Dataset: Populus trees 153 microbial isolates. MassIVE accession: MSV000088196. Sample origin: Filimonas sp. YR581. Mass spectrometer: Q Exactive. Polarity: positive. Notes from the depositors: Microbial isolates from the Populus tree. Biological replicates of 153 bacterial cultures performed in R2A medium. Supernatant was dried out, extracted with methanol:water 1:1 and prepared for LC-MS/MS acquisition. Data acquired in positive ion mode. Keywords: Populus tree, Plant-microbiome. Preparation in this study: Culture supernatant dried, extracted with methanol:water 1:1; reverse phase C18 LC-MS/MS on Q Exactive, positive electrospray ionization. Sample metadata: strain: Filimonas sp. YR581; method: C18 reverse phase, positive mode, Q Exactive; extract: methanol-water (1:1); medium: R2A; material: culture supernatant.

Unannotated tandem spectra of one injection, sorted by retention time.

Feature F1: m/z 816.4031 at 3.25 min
# STRONG, 33-100%
229.155 407.161 435.156 453.166
# MEDIUM, 8-33%
328.224 377.150 405.145 417.145 425.171 443.182 471.177 504.213 534.224 552.234

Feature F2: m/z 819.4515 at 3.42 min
# STRONG, 33-100%
360.192
# MEDIUM, 8-33%
263.139 361.195
# WEAK, 0-8%
195.113 197.129 216.123 279.171 297.181 307.165 325.176 376.224 406.234 424.244 459.260

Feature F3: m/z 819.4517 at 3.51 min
# STRONG, 33-100%
360.192
# MEDIUM, 8-33%
263.139 361.196
# WEAK, 0-8%
195.113 197.129 216.123 277.155 279.171 297.181 307.166 325.176 406.234 424.245 459.261

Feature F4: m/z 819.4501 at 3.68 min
# STRONG, 33-100%
360.192
# MEDIUM, 8-33%
263.139 361.196
# WEAK, 0-8%
195.113 197.128 212.092 279.171 307.166 325.176 343.187 376.223 406.234 424.245 459.261

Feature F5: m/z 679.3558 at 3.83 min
# STRONG, 33-100%
229.155
# MEDIUM, 8-33%
189.076 306.134 352.139
# WEAK, 0-8%
120.081 136.076 230.158 232.097 307.137 324.144 328.223 334.129 353.143 433.197

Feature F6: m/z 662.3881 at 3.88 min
# STRONG, 33-100%
234.124 277.166 390.250
# MEDIUM, 8-33%
229.155 249.171 278.170
# WEAK, 0-8%
110.071 211.144 235.127 250.175 279.146 342.239 362.255 391.253

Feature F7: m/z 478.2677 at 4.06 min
# STRONG, 33-100%
110.071 319.177 347.172
# MEDIUM, 8-33%
182.118 320.180 364.221 365.184 478.268
# WEAK, 0-8%
114.055 120.081 210.112 250.118 348.175 460.255

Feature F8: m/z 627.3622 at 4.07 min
# STRONG, 33-100%
229.155 326.208
# MEDIUM, 8-33%
286.129 327.211
# WEAK, 0-8%
120.081 126.055 189.076 195.113 219.113 230.158 256.155 297.145 381.202 513.268

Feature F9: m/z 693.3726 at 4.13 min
# STRONG, 33-100%
229.155
# MEDIUM, 8-33%
189.076 306.134 352.139
# WEAK, 0-8%
110.071 120.081 136.076 183.149 211.144 230.159 324.145 334.129 342.239 351.167

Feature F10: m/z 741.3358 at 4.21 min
# STRONG, 33-100%
229.155
# MEDIUM, 8-33%
324.123 386.124 423.192
# WEAK, 0-8%
110.071 136.076 230.158 296.128 306.113 308.128 326.140 368.114 405.182 414.118

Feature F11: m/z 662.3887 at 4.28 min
# STRONG, 33-100%
662.388
# MEDIUM, 8-33%
515.320 548.356
# WEAK, 0-8%
175.119 228.123 229.155 253.166 305.161 341.208 401.288 418.245 497.309 516.323 549.358

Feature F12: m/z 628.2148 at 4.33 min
# STRONG, 33-100%
306.098
# MEDIUM, 8-33%
242.082 260.092 307.101
# WEAK, 0-8%
120.081 166.087 175.119 198.092 214.087 228.124 229.155 261.096 262.108 515.320

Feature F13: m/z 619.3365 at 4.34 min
# STRONG, 33-100%
229.155
# MEDIUM, 8-33%
212.092 278.103
# WEAK, 0-8%
120.081 136.076 183.149 184.097 230.159 250.108 323.124 325.176 341.135 359.161 438.261

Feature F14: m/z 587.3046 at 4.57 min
# STRONG, 33-100%
212.092 229.155
# MEDIUM, 8-33%
200.128 228.123 260.092 357.166 359.161
# WEAK, 0-8%
118.086 183.149 184.097 230.159 231.171 232.097 325.176
